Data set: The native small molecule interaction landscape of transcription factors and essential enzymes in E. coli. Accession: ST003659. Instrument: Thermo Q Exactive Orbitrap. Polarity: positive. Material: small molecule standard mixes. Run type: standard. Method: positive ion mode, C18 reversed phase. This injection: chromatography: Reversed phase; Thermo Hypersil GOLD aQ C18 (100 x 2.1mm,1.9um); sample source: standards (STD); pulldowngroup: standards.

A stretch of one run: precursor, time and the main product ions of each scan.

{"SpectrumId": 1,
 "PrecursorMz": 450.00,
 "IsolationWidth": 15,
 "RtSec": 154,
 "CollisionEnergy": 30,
 "mz_array": [51.941, 58.066, 98.060, 126.055, 136.075, 149.023, 154.050, 201.055, 267.065, 321.075, 336.803, 339.087, 410.124, 424.776, 428.134, 429.137, 445.160, 446.164],
 "intensity_array": [44, 50, 114, 56, 82, 49, 117, 68, 76, 91, 44, 55, 90, 49, 1000, 246, 715, 196]}

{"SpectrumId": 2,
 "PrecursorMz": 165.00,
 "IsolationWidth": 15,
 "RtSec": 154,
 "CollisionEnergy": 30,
 "mz_array": [55.019, 56.943, 61.011, 72.938, 79.055, 84.960, 90.948, 102.970, 103.054, 104.964, 105.070, 106.073, 107.049, 108.958, 120.057, 122.974, 130.981, 132.958, 134.973, 135.080, 136.084, 136.953, 150.951, 150.968, 155.030, 157.010, 158.990, 159.013],
 "intensity_array": [100, 190, 80, 298, 198, 416, 403, 92, 144, 316, 866, 81, 107, 114, 101, 272, 68, 236, 57, 1000, 103, 90, 59, 221, 62, 158, 73, 65]}

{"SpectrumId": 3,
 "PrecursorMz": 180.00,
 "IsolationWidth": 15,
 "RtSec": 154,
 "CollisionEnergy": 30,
 "mz_array": [51.941, 55.935, 56.943, 61.011, 71.050, 71.930, 72.938, 79.022, 84.960, 89.940, 90.948, 107.951, 108.958, 118.943, 120.941, 125.961, 132.959, 134.956, 136.953, 145.065, 148.956, 150.951, 152.966, 158.990, 163.977, 168.961, 173.005, 177.091],
 "intensity_array": [57, 61, 93, 298, 101, 75, 253, 450, 53, 117, 245, 87, 74, 79, 66, 121, 108, 669, 102, 92, 57, 1000, 629, 57, 60, 491, 174, 80]}

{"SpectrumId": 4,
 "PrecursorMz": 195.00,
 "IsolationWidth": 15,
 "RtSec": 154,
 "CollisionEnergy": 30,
 "mz_array": [51.941, 55.935, 61.011, 72.938, 74.097, 84.960, 89.060, 90.948, 132.958, 134.956, 135.044, 136.075, 150.951, 150.969, 152.966, 157.010, 168.961, 168.975, 173.005, 174.985, 177.956, 183.061, 184.969, 185.006, 186.935, 187.021, 189.000, 194.117],
 "intensity_array": [286, 449, 493, 774, 330, 704, 462, 745, 544, 718, 298, 665, 1000, 391, 627, 403, 572, 339, 744, 387, 362, 316, 433, 523, 343, 619, 299, 619]}

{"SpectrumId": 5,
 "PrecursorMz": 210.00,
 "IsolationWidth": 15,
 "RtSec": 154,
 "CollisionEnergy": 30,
 "mz_array": [51.941, 55.935, 61.011, 72.938, 84.960, 90.948, 99.044, 132.958, 134.956, 134.973, 141.000, 150.951, 152.967, 157.010, 168.961, 173.006, 178.946, 179.000, 186.948, 186.969, 189.000, 194.943, 196.932, 196.956, 202.964, 203.016, 208.883, 209.129],
 "intensity_array": [267, 194, 267, 390, 131, 457, 203, 169, 320, 142, 147, 487, 308, 232, 250, 139, 227, 259, 188, 148, 154, 228, 1000, 260, 452, 340, 162, 283]}

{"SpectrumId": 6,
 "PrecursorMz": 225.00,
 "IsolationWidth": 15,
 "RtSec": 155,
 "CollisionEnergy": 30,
 "mz_array": [51.941, 72.938, 84.960, 87.027, 88.022, 90.948, 91.055, 93.070, 95.049, 102.971, 107.049, 119.049, 120.981, 121.065, 135.044, 135.080, 162.091, 165.054, 174.900, 192.910, 192.962, 196.932, 208.883, 210.921, 214.943, 222.094, 224.128, 224.927],
 "intensity_array": [70, 77, 476, 110, 116, 64, 118, 90, 73, 125, 217, 126, 53, 80, 261, 99, 54, 72, 64, 297, 64, 323, 88, 243, 73, 71, 174, 1000]}

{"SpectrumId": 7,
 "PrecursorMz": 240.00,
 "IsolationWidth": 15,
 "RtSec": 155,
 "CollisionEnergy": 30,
 "mz_array": [72.938, 135.080, 163.075, 180.888, 197.891, 208.883, 215.901, 224.898, 224.927, 226.893, 236.878],
 "intensity_array": [45, 188, 70, 112, 71, 263, 73, 120, 95, 1000, 88]}

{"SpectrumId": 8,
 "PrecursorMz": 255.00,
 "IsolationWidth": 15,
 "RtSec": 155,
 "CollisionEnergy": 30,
 "mz_array": [51.941, 55.935, 72.938, 84.960, 90.948, 134.956, 150.951, 152.967, 168.961, 178.946, 196.933, 196.956, 208.883, 209.889, 215.901, 218.868, 219.874, 220.886, 224.927, 226.893, 227.895, 236.878, 238.942, 240.940, 244.860, 253.881, 254.115, 254.888],
 "intensity_array": [597, 266, 459, 315, 409, 440, 546, 400, 303, 674, 323, 1000, 296, 281, 252, 501, 239, 196, 933, 644, 448, 267, 500, 435, 317, 234, 214, 227]}

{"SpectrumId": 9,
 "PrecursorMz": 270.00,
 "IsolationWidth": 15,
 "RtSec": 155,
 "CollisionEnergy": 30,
 "mz_array": [51.941, 55.935, 72.938, 90.948, 180.888, 182.097, 197.891, 206.887, 208.883, 209.891, 213.886, 215.901, 218.868, 219.875, 220.885, 224.899, 224.927, 225.884, 226.893, 227.894, 236.878, 244.860, 246.902, 252.893, 254.888, 264.873, 264.913, 269.876],
 "intensity_array": [172, 126, 105, 64, 178, 98, 121, 65, 389, 86, 78, 125, 257, 189, 64, 126, 87, 78, 1000, 59, 210, 61, 78, 69, 316, 232, 197, 62]}

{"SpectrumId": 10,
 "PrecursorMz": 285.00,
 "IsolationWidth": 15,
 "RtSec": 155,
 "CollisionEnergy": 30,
 "mz_array": [51.941, 55.935, 72.938, 89.060, 90.948, 180.888, 197.891, 200.985, 208.883, 209.890, 215.902, 218.868, 219.875, 220.883, 224.927, 225.884, 226.893, 227.895, 236.878, 243.033, 253.880, 254.888, 264.873, 274.910, 282.883, 283.263, 284.893, 284.931],
 "intensity_array": [198, 93, 130, 99, 83, 197, 123, 116, 400, 82, 138, 277, 146, 82, 191, 91, 1000, 86, 218, 82, 133, 354, 420, 425, 403, 99, 133, 130]}

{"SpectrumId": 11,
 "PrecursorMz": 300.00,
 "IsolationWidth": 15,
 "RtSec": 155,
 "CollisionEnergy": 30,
 "mz_array": [51.941, 72.938, 79.956, 135.080, 139.959, 140.943, 141.957, 142.941, 149.967, 157.969, 159.967, 208.883, 218.868, 219.875, 224.927, 224.997, 226.893, 236.878, 243.008, 254.888, 257.043, 258.863, 264.873, 268.904, 274.911, 276.874, 282.883, 285.000],
 "intensity_array": [244, 187, 162, 592, 641, 1000, 297, 474, 177, 809, 479, 351, 290, 174, 249, 178, 640, 246, 183, 350, 163, 150, 268, 192, 191, 165, 205, 235]}

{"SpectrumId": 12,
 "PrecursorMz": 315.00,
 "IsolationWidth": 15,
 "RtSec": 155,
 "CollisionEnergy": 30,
 "mz_array": [51.941, 61.011, 72.938, 84.960, 88.022, 90.948, 93.037, 134.956, 150.951, 178.053, 178.945, 196.956, 208.883, 218.869, 226.893, 236.878, 254.888, 264.872, 274.908, 282.882, 287.831, 298.823, 302.819, 302.903, 308.807, 312.127, 314.818, 314.856],
 "intensity_array": [230, 140, 141, 187, 1000, 122, 121, 124, 165, 157, 238, 262, 261, 127, 704, 146, 220, 303, 193, 230, 180, 142, 153, 158, 303, 129, 233, 149]}

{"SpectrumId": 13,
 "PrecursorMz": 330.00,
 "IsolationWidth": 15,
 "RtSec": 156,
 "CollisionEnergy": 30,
 "mz_array": [51.941, 61.011, 72.938, 90.948, 93.037, 134.956, 135.080, 150.951, 152.967, 168.961, 177.091, 178.946, 196.933, 196.956, 208.883, 224.927, 226.893, 236.877, 254.888, 264.873, 282.883, 286.873, 296.856, 297.816, 308.856, 312.871, 314.868, 328.902],
 "intensity_array": [207, 150, 225, 193, 250, 346, 234, 578, 394, 244, 159, 491, 171, 571, 282, 298, 676, 163, 252, 561, 557, 328, 305, 155, 261, 157, 1000, 200]}

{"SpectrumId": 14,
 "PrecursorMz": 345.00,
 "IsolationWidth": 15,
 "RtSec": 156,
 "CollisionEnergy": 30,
 "mz_array": [51.941, 59.032, 61.011, 71.086, 72.938, 75.027, 77.042, 79.022, 84.960, 90.948, 91.058, 93.037, 97.101, 105.073, 135.080, 196.956, 208.884, 224.928, 226.894, 254.888, 294.024, 297.816, 312.901, 328.901, 329.323, 330.325, 330.914, 343.339],
 "intensity_array": [381, 108, 201, 139, 171, 263, 572, 262, 131, 129, 617, 932, 112, 128, 417, 147, 118, 116, 398, 132, 196, 144, 115, 115, 1000, 315, 151, 147]}

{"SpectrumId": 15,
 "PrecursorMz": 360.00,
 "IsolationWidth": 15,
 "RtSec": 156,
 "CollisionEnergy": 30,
 "mz_array": [51.941, 55.935, 72.938, 180.888, 197.891, 208.883, 226.893, 236.877, 254.888, 264.873, 268.905, 282.884, 285.815, 287.831, 296.856, 298.823, 308.807, 314.818, 314.867, 318.793, 322.824, 326.818, 330.814, 336.802, 340.833, 350.817, 352.849, 354.814],
 "intensity_array": [403, 212, 215, 237, 208, 407, 1000, 419, 804, 207, 306, 226, 213, 395, 164, 288, 724, 378, 346, 240, 165, 612, 257, 795, 299, 416, 408, 182]}

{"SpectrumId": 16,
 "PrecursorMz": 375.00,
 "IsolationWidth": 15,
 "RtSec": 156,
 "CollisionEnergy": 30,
 "mz_array": [51.941, 55.935, 70.066, 72.081, 72.938, 84.081, 86.097, 90.948, 91.754, 97.029, 180.888, 208.883, 224.928, 225.886, 226.893, 236.878, 254.888, 264.873, 282.883, 296.857, 308.808, 314.817, 314.866, 318.793, 336.803, 352.846, 355.868, 362.873],
 "intensity_array": [458, 156, 216, 211, 246, 169, 146, 218, 154, 148, 178, 428, 177, 195, 1000, 297, 466, 257, 274, 151, 243, 188, 204, 162, 659, 379, 194, 332]}

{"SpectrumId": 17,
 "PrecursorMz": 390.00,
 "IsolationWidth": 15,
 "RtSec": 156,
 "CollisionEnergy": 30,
 "mz_array": [51.941, 57.071, 71.086, 72.938, 81.034, 84.960, 85.029, 86.097, 90.948, 107.050, 135.044, 149.023, 150.026, 208.882, 211.075, 226.893, 227.069, 228.078, 229.083, 230.088, 254.888, 264.874, 308.807, 336.804, 352.848, 358.837, 374.832, 381.802],
 "intensity_array": [106, 49, 46, 58, 46, 45, 67, 44, 50, 59, 54, 265, 43, 52, 79, 101, 130, 1000, 271, 51, 85, 43, 95, 109, 42, 45, 107, 54]}

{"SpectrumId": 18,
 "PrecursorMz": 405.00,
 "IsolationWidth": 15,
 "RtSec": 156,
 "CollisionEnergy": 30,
 "mz_array": [51.941, 134.060, 136.076, 149.071, 152.071, 163.075, 175.086, 177.102, 195.113, 208.883, 221.092, 226.894, 239.103, 264.874, 282.882, 308.808, 319.145, 336.803, 337.155, 355.164, 365.149, 383.160, 384.165, 399.190, 401.170, 402.173],
 "intensity_array": [50, 101, 342, 190, 465, 49, 47, 168, 53, 68, 99, 97, 115, 42, 41, 73, 81, 70, 151, 45, 47, 240, 45, 51, 1000, 264]}

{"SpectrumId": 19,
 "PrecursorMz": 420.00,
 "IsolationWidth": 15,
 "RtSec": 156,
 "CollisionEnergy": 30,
 "mz_array": [51.941, 55.935, 57.071, 70.066, 71.086, 72.082, 84.960, 85.102, 103.039, 107.049, 135.044, 136.075, 149.023, 152.071, 159.023, 163.019, 187.018, 226.895, 228.077, 229.086, 323.176, 369.181, 402.834, 413.122, 414.123, 415.095, 415.186, 416.187],
 "intensity_array": [208, 96, 281, 136, 508, 93, 137, 397, 115, 169, 119, 95, 638, 101, 100, 105, 96, 148, 134, 514, 209, 376, 92, 820, 254, 244, 1000, 207]}

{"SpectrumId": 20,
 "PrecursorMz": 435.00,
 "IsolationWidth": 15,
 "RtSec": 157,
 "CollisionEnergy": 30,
 "mz_array": [51.941, 57.071, 70.066, 72.938, 84.081, 84.960, 86.097, 89.060, 91.761, 97.029, 107.049, 122.060, 133.085, 136.076, 152.071, 226.894, 228.079, 229.086, 255.112, 317.060, 336.803, 395.823, 415.097, 415.253, 424.779, 432.281, 433.109, 435.194],
 "intensity_array": [663, 272, 411, 268, 373, 412, 479, 827, 355, 251, 281, 694, 257, 296, 542, 356, 326, 564, 301, 266, 377, 249, 249, 581, 458, 400, 744, 1000]}

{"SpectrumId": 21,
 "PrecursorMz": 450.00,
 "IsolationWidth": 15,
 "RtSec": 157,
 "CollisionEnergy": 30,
 "mz_array": [72.938, 98.060, 154.050, 158.974, 176.984, 216.979, 229.086, 234.990, 267.064, 283.005, 284.010, 301.016, 302.018, 319.026, 321.075, 339.086, 341.061, 355.025, 355.075, 385.037, 410.123, 428.134, 429.138, 433.107, 445.059, 445.159, 446.060, 446.162],
 "intensity_array": [71, 97, 113, 150, 76, 114, 65, 385, 93, 236, 86, 490, 82, 120, 93, 65, 68, 149, 65, 77, 67, 1000, 231, 222, 551, 685, 144, 183]}

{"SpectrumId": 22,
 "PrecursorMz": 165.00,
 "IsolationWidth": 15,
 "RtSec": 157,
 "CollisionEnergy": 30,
 "mz_array": [55.019, 56.943, 61.011, 72.938, 79.055, 84.960, 90.948, 102.970, 103.054, 104.964, 105.070, 107.049, 108.958, 120.057, 122.974, 123.945, 130.981, 132.958, 134.973, 135.080, 136.084, 136.953, 150.951, 150.969, 155.030, 157.010, 158.990, 159.013],
 "intensity_array": [108, 240, 114, 414, 197, 590, 594, 151, 131, 456, 810, 103, 203, 98, 399, 86, 101, 356, 88, 1000, 107, 125, 85, 325, 95, 238, 102, 93]}

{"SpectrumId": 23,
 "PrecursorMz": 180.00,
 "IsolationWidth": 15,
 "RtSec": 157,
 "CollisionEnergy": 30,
 "mz_array": [51.941, 55.935, 56.943, 61.011, 71.930, 72.938, 79.022, 84.960, 89.940, 90.948, 102.948, 107.951, 108.958, 118.943, 120.941, 125.961, 132.959, 134.956, 136.953, 148.956, 150.951, 152.966, 158.990, 159.013, 163.977, 168.961, 173.005, 174.985],
 "intensity_array": [53, 60, 79, 296, 70, 231, 403, 48, 107, 259, 58, 81, 68, 64, 56, 119, 114, 620, 98, 50, 1000, 601, 53, 62, 50, 496, 157, 49]}

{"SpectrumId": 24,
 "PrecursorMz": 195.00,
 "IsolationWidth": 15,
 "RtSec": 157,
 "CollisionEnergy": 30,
 "mz_array": [51.941, 55.935, 61.011, 72.938, 74.097, 84.960, 89.060, 90.948, 132.958, 134.956, 134.973, 135.044, 136.076, 136.953, 150.951, 150.969, 152.966, 157.011, 168.961, 168.975, 173.005, 177.956, 184.969, 185.006, 186.936, 187.021, 189.001, 194.117],
 "intensity_array": [413, 458, 497, 790, 302, 762, 495, 866, 641, 659, 309, 378, 400, 306, 1000, 405, 716, 357, 511, 343, 726, 419, 446, 511, 345, 570, 358, 684]}

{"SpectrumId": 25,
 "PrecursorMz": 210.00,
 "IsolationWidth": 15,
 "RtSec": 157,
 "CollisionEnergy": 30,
 "mz_array": [51.941, 55.935, 61.011, 72.938, 90.948, 99.044, 132.958, 134.956, 134.973, 141.000, 150.951, 152.966, 157.010, 168.961, 173.006, 178.946, 179.000, 186.933, 186.948, 186.967, 189.000, 194.944, 196.932, 196.956, 202.963, 203.016, 208.883, 209.129],
 "intensity_array": [314, 246, 294, 546, 591, 211, 219, 449, 172, 161, 727, 417, 220, 378, 194, 295, 271, 152, 195, 181, 183, 274, 1000, 346, 619, 456, 174, 350]}

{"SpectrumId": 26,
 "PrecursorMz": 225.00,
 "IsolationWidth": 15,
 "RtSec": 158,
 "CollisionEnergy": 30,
 "mz_array": [79.055, 84.960, 91.055, 93.070, 95.050, 107.049, 108.053, 111.044, 119.049, 120.058, 121.028, 123.044, 135.044, 136.048, 145.064, 165.070, 174.900, 183.080, 192.911, 196.933, 210.921, 211.075, 224.128, 224.927],
 "intensity_array": [46, 233, 283, 41, 64, 772, 64, 86, 410, 67, 56, 52, 1000, 76, 69, 146, 41, 130, 149, 126, 84, 138, 74, 393]}

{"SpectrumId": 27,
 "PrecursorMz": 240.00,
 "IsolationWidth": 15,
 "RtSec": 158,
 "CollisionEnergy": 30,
 "mz_array": [72.938, 135.080, 180.888, 197.891, 208.883, 215.901, 224.898, 224.927, 226.893, 236.878],
 "intensity_array": [42, 90, 115, 61, 256, 82, 124, 93, 1000, 78]}

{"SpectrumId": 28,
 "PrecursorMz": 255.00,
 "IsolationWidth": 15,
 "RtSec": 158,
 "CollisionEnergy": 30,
 "mz_array": [51.941, 55.935, 72.938, 84.960, 90.948, 134.956, 150.951, 152.966, 168.962, 178.946, 196.933, 196.957, 208.883, 209.891, 215.902, 218.868, 219.874, 220.886, 224.927, 226.894, 227.894, 236.878, 238.943, 240.939, 244.860, 246.904, 253.881, 254.888],
 "intensity_array": [727, 308, 472, 321, 520, 338, 644, 393, 303, 671, 305, 1000, 347, 283, 309, 551, 278, 235, 973, 737, 436, 292, 456, 514, 318, 227, 269, 250]}

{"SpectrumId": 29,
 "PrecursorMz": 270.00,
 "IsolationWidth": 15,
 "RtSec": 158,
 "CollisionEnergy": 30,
 "mz_array": [51.941, 55.935, 72.938, 90.948, 180.888, 182.096, 197.891, 198.899, 206.888, 208.883, 209.891, 213.886, 215.901, 218.868, 219.875, 224.898, 224.926, 225.884, 226.893, 236.878, 244.859, 246.902, 252.895, 254.888, 264.872, 264.913, 268.935, 269.877],
 "intensity_array": [177, 108, 118, 75, 177, 85, 139, 57, 68, 376, 55, 71, 117, 244, 185, 158, 78, 82, 1000, 233, 70, 55, 60, 307, 223, 175, 62, 60]}

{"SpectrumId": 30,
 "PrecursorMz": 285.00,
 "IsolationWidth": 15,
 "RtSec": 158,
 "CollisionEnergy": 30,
 "mz_array": [51.941, 55.935, 72.938, 90.948, 180.888, 182.975, 197.891, 200.985, 208.883, 215.901, 218.868, 219.875, 220.885, 224.927, 225.884, 226.893, 236.878, 243.032, 253.881, 254.888, 264.873, 268.934, 274.910, 276.874, 282.883, 283.263, 284.892, 284.930],
 "intensity_array": [128, 75, 89, 73, 142, 115, 97, 188, 381, 113, 198, 127, 66, 149, 64, 1000, 207, 162, 119, 328, 361, 72, 243, 68, 341, 93, 95, 61]}

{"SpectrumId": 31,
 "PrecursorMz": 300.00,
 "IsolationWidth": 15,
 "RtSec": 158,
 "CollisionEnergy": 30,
 "mz_array": [51.941, 55.935, 72.938, 90.948, 135.080, 139.959, 140.943, 142.941, 157.969, 159.967, 180.888, 208.883, 213.886, 218.868, 219.875, 224.927, 225.884, 226.893, 236.877, 250.894, 254.888, 258.864, 264.872, 268.903, 274.910, 276.875, 282.883, 284.930],
 "intensity_array": [352, 184, 277, 210, 239, 182, 409, 197, 353, 230, 231, 374, 159, 565, 264, 354, 180, 1000, 376, 173, 546, 204, 364, 289, 334, 286, 300, 206]}

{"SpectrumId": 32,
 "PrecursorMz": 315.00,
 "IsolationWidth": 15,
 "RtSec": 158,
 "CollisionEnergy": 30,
 "mz_array": [51.941, 72.938, 84.960, 88.022, 90.948, 93.037, 134.956, 150.951, 152.967, 178.946, 180.888, 187.075, 196.956, 208.883, 218.867, 224.898, 226.893, 236.878, 254.889, 264.873, 274.908, 282.884, 287.831, 302.818, 302.903, 308.807, 314.818, 314.857],
 "intensity_array": [303, 213, 177, 312, 241, 209, 168, 212, 187, 264, 177, 331, 464, 553, 215, 174, 1000, 268, 404, 577, 282, 439, 172, 260, 366, 443, 349, 206]}

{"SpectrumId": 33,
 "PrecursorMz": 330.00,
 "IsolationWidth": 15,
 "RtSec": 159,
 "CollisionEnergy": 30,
 "mz_array": [51.941, 61.011, 72.938, 79.022, 89.060, 90.948, 93.037, 134.956, 150.951, 152.967, 168.961, 178.946, 196.934, 196.956, 208.883, 224.927, 226.893, 236.878, 254.888, 264.873, 282.883, 286.873, 296.857, 297.816, 308.857, 312.872, 314.867, 328.903],
 "intensity_array": [215, 198, 229, 137, 157, 203, 246, 390, 686, 419, 293, 514, 201, 624, 352, 268, 826, 169, 255, 630, 681, 490, 334, 170, 336, 180, 1000, 220]}

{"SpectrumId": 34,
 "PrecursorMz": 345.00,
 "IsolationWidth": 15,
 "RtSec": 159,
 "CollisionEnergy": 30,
 "mz_array": [51.941, 55.935, 57.071, 61.011, 69.071, 72.938, 75.027, 77.042, 79.022, 90.948, 91.058, 93.037, 105.074, 135.080, 196.957, 219.876, 225.887, 226.894, 254.889, 281.913, 282.883, 297.816, 308.808, 329.323, 330.327, 330.911, 336.803, 343.338],
 "intensity_array": [330, 149, 116, 227, 132, 153, 306, 595, 220, 126, 737, 1000, 239, 178, 211, 114, 133, 380, 165, 116, 129, 167, 132, 826, 283, 139, 145, 130]}

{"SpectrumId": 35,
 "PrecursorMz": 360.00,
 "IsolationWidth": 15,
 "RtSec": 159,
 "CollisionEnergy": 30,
 "mz_array": [51.941, 180.888, 197.891, 208.882, 215.902, 224.898, 226.893, 236.878, 254.889, 268.905, 282.883, 285.814, 287.832, 297.816, 298.823, 302.818, 308.808, 309.814, 314.815, 314.868, 318.792, 326.819, 330.813, 336.802, 340.835, 350.817, 352.850, 354.814],
 "intensity_array": [282, 242, 199, 405, 245, 176, 1000, 361, 800, 306, 184, 284, 269, 196, 207, 185, 608, 186, 269, 252, 169, 505, 258, 710, 295, 339, 321, 199]}

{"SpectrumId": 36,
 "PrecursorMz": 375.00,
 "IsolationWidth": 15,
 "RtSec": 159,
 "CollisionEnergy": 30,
 "mz_array": [51.941, 55.935, 72.081, 72.938, 84.081, 84.960, 86.097, 89.060, 90.948, 180.889, 208.883, 226.893, 236.878, 254.888, 264.873, 268.905, 282.883, 287.830, 297.816, 308.809, 314.817, 314.866, 318.792, 326.819, 336.803, 352.847, 362.871, 374.829],
 "intensity_array": [490, 232, 165, 248, 227, 274, 196, 180, 212, 195, 417, 1000, 213, 442, 306, 289, 427, 169, 220, 361, 222, 213, 286, 192, 630, 409, 448, 193]}

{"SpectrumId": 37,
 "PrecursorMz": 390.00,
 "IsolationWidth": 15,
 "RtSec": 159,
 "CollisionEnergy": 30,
 "mz_array": [51.941, 55.935, 57.071, 70.066, 71.086, 72.938, 84.960, 85.029, 90.948, 149.023, 167.034, 196.957, 208.883, 211.076, 226.894, 227.071, 228.078, 228.099, 229.084, 254.889, 258.901, 280.814, 308.808, 314.818, 336.802, 354.815, 374.831, 381.799],
 "intensity_array": [196, 98, 93, 92, 117, 90, 99, 87, 92, 539, 93, 92, 156, 87, 202, 126, 1000, 86, 339, 143, 105, 85, 146, 91, 278, 85, 101, 127]}

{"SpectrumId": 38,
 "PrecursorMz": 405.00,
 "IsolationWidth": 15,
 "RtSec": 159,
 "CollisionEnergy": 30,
 "mz_array": [51.941, 134.060, 136.076, 149.071, 150.055, 152.071, 175.087, 176.071, 177.102, 195.113, 208.883, 221.092, 226.892, 239.103, 304.121, 307.144, 308.808, 319.144, 336.803, 337.154, 338.159, 354.812, 383.159, 384.163, 399.190, 401.170, 402.174, 403.178],
 "intensity_array": [59, 115, 334, 132, 63, 469, 47, 65, 155, 64, 57, 79, 104, 127, 50, 62, 58, 183, 109, 275, 92, 52, 373, 94, 52, 1000, 247, 47]}

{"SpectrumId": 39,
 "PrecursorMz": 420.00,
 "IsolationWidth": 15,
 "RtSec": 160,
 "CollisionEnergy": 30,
 "mz_array": [134.060, 136.076, 149.023, 149.071, 152.071, 189.102, 191.118, 209.128, 235.108, 253.119, 303.112, 304.120, 323.176, 333.159, 351.170, 352.173, 369.180, 379.166, 397.175, 398.178, 415.186, 416.189, 417.191],
 "intensity_array": [94, 166, 61, 238, 385, 40, 99, 46, 89, 63, 41, 76, 49, 123, 285, 76, 146, 41, 323, 83, 1000, 294, 50]}

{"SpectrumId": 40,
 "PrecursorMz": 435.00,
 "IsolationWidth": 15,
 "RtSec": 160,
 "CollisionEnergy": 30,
 "mz_array": [51.941, 55.935, 57.101, 62.130, 70.066, 72.081, 72.305, 84.081, 84.960, 86.097, 89.060, 122.060, 124.732, 131.570, 134.060, 134.931, 136.076, 142.125, 149.022, 152.071, 152.432, 208.884, 226.893, 255.114, 314.139, 336.803, 381.802, 435.191],
 "intensity_array": [774, 191, 180, 177, 484, 308, 161, 204, 312, 347, 265, 500, 225, 183, 214, 226, 374, 179, 221, 550, 172, 284, 345, 304, 250, 557, 314, 1000]}

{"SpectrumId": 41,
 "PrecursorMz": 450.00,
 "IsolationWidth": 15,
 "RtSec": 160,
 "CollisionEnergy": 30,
 "mz_array": [51.941, 58.066, 70.066, 84.081, 98.060, 126.055, 154.050, 158.974, 201.055, 226.894, 234.990, 267.063, 269.080, 283.006, 301.016, 321.076, 336.801, 339.085, 355.025, 410.123, 424.776, 428.133, 429.136, 430.140, 433.109, 445.066, 445.160, 446.162],
 "intensity_array": [42, 57, 55, 41, 125, 65, 117, 47, 64, 48, 95, 75, 56, 65, 126, 87, 43, 55, 54, 94, 58, 1000, 255, 57, 57, 140, 711, 209]}

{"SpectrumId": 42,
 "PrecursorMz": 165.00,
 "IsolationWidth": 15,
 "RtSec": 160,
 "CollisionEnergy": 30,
 "mz_array": [55.935, 56.943, 61.011, 72.938, 84.960, 90.948, 102.971, 104.964, 105.070, 108.958, 116.965, 118.943, 120.981, 122.974, 123.945, 130.981, 132.958, 134.973, 135.080, 136.953, 139.035, 150.951, 150.969, 152.966, 155.030, 157.010, 158.990, 159.013],
 "intensity_array": [136, 413, 189, 725, 959, 1000, 244, 698, 290, 380, 122, 120, 129, 612, 111, 151, 587, 164, 367, 195, 112, 143, 591, 116, 156, 346, 162, 154]}

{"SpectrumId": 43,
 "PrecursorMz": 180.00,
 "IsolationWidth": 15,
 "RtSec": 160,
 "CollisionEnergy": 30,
 "mz_array": [51.941, 55.935, 56.943, 61.011, 71.930, 72.938, 79.022, 84.960, 89.940, 90.948, 102.948, 107.951, 108.958, 118.943, 120.941, 125.961, 132.959, 134.956, 136.953, 148.956, 150.951, 152.967, 158.990, 159.013, 163.977, 168.961, 169.046, 173.006],
 "intensity_array": [51, 49, 70, 272, 70, 242, 407, 51, 93, 268, 51, 82, 71, 70, 63, 127, 106, 637, 100, 54, 1000, 624, 52, 55, 62, 489, 47, 148]}

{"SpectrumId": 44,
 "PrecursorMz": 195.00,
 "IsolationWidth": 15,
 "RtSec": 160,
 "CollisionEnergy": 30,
 "mz_array": [51.941, 55.935, 56.943, 61.011, 72.938, 74.097, 84.960, 89.060, 90.948, 132.959, 134.956, 135.044, 136.953, 150.951, 150.969, 152.966, 157.011, 168.961, 168.975, 173.005, 177.957, 178.946, 184.970, 185.006, 186.935, 187.021, 189.000, 194.117],
 "intensity_array": [427, 455, 325, 440, 854, 385, 771, 470, 773, 651, 791, 445, 316, 1000, 393, 672, 427, 556, 407, 793, 363, 297, 443, 515, 356, 802, 307, 679]}

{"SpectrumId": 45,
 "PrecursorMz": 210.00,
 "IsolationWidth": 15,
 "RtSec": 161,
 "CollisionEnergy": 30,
 "mz_array": [51.941, 55.935, 61.011, 72.938, 84.960, 90.948, 99.044, 108.958, 132.958, 134.956, 134.973, 141.000, 150.951, 152.967, 157.010, 168.962, 178.946, 179.000, 185.094, 186.948, 186.969, 189.000, 194.944, 196.933, 196.956, 202.964, 203.016, 209.129],
 "intensity_array": [358, 256, 321, 581, 231, 620, 255, 239, 251, 565, 233, 213, 834, 551, 285, 432, 458, 348, 228, 222, 232, 223, 330, 1000, 538, 695, 499, 409]}

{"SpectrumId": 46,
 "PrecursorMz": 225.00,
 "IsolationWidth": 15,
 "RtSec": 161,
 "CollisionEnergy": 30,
 "mz_array": [51.940, 72.937, 84.959, 90.947, 91.055, 93.069, 95.048, 102.971, 107.049, 119.049, 121.065, 135.044, 165.054, 165.069, 174.900, 180.887, 183.080, 192.911, 192.961, 196.932, 208.883, 210.921, 211.075, 212.984, 218.869, 220.905, 224.128, 224.927],
 "intensity_array": [66, 97, 533, 70, 154, 108, 81, 117, 378, 225, 54, 483, 89, 52, 79, 61, 68, 343, 66, 342, 121, 254, 67, 275, 58, 54, 244, 1000]}

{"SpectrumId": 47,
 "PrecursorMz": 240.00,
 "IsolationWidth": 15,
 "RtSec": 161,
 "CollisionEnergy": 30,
 "mz_array": [72.938, 180.888, 197.891, 198.898, 208.883, 215.901, 224.898, 224.927, 226.893, 236.878],
 "intensity_array": [48, 128, 70, 45, 264, 92, 118, 94, 1000, 82]}

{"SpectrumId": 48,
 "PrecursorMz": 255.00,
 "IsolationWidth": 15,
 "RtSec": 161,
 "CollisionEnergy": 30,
 "mz_array": [51.941, 55.935, 72.938, 84.960, 90.948, 134.956, 136.953, 150.951, 152.967, 168.961, 178.946, 196.933, 196.957, 208.883, 209.891, 215.902, 218.868, 219.876, 220.886, 224.927, 226.894, 227.895, 236.878, 238.942, 240.940, 244.860, 253.880, 254.888],
 "intensity_array": [716, 288, 440, 295, 490, 374, 218, 527, 432, 240, 692, 373, 997, 288, 306, 257, 524, 267, 217, 1000, 743, 421, 254, 483, 472, 298, 225, 230]}

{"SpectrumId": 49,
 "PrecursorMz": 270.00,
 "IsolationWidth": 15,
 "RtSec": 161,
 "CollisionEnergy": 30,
 "mz_array": [51.941, 55.935, 61.011, 72.045, 72.938, 90.948, 132.048, 180.888, 182.096, 197.891, 208.883, 213.886, 215.901, 218.868, 219.875, 220.885, 224.898, 224.927, 225.884, 226.893, 236.878, 244.860, 246.902, 254.888, 262.875, 264.873, 264.913, 268.933],
 "intensity_array": [201, 124, 78, 102, 109, 86, 304, 172, 119, 149, 412, 63, 144, 259, 194, 73, 184, 78, 90, 1000, 227, 102, 81, 321, 71, 246, 206, 76]}

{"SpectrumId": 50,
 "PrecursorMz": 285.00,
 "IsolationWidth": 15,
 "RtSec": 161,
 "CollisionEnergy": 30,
 "mz_array": [51.941, 55.935, 72.938, 180.888, 182.974, 197.890, 200.985, 208.883, 209.891, 215.901, 218.868, 219.875, 220.884, 224.927, 226.893, 227.895, 236.878, 243.032, 253.880, 254.888, 258.865, 264.873, 274.911, 276.874, 282.883, 283.263, 284.893, 284.931],
 "intensity_array": [198, 115, 106, 176, 100, 146, 152, 395, 82, 119, 235, 145, 112, 151, 1000, 76, 224, 163, 92, 303, 77, 313, 301, 75, 384, 98, 134, 72]}

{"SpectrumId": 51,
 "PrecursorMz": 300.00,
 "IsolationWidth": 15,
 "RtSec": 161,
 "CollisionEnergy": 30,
 "mz_array": [51.941, 55.935, 72.938, 84.960, 90.948, 150.951, 180.887, 208.883, 215.901, 218.868, 219.875, 224.927, 225.885, 226.894, 236.878, 250.894, 254.888, 258.864, 258.914, 264.874, 268.905, 272.855, 274.912, 276.875, 281.913, 282.883, 288.925, 298.910],
 "intensity_array": [408, 209, 254, 225, 183, 164, 219, 409, 167, 553, 350, 361, 199, 1000, 424, 232, 588, 226, 165, 390, 334, 162, 260, 321, 203, 347, 148, 157]}
